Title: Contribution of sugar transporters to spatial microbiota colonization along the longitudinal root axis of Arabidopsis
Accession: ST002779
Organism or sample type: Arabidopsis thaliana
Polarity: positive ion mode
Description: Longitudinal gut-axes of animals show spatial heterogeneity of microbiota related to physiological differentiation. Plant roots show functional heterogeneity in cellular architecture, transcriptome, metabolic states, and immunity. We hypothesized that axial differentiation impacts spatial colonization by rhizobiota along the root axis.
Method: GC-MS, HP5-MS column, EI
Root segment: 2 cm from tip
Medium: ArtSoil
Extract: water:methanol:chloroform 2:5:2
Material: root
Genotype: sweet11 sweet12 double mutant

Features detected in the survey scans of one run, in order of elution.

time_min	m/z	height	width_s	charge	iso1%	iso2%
20.58	203.0	2.6e3	2	-	-	-
20.58	297.2	2.6e3	2	1	23	-
20.58	139.1	2.4e3	2	-	-	-
20.58	166.1	2.4e3	1	-	-	-
20.58	315.1	1.4e3	2	-	-	-
20.58	157.0	1.3e3	4	-	-	-
20.58	268.0	1.1e3	2	-	-	-
20.58	361.2	7.1e3	2	1	36	22
20.58	117.0	4.6e3	2	-	-	-
20.58	161.0	1.5e3	2	-	-	-
20.58	116.0	1.7e3	2	-	-	-
20.62	155.0	1.5e3	2	-	-	-
20.66	319.1	1.6e3	2	-	-	-
20.66	333.1	1.4e3	2	-	-	-
20.66	245.0	1.3e3	2	-	-	-
20.66	111.0	1.2e3	10	-	-	-
20.67	205.1	4.1e3	2	-	-	-
20.67	169.0	2.7e3	2	-	-	-
20.67	271.0	2.1e3	2	1	31	22
20.67	206.0	1.9e3	3	-	-	-
20.67	494.2	1.8e3	1	1	38	20
20.67	243.1	1.8e3	2	-	-	-
20.67	89.0	1.5e3	2	-	-	-
20.67	236.0	1.4e3	2	-	-	-
20.67	189.0	1.8e3	3	-	-	-
20.67	219.0	1.6e3	6	-	-	-
20.71	117.0	4.5e3	3	-	-	-
20.72	132.0	2.8e3	2	-	-	-
20.72	425.3	2.2e3	2	1	40	-
20.73	280.0	1.3e3	2	-	-	-
20.74	205.0	4.0e3	2	-	-	-
20.74	339.0	2.3e3	2	-	-	-
20.74	402.0	2.3e3	2	-	-	-
20.74	268.0	2.2e3	2	-	-	-
20.74	489.1	1.8e3	2	-	-	-
20.74	206.0	1.5e3	3	-	-	-
20.74	369.1	8.3e3	2	-	-	-
20.74	267.0	6.7e3	2	-	-	-
20.74	415.0	5.8e3	2	1	43	28
20.74	505.1	5.6e3	2	1	42	15
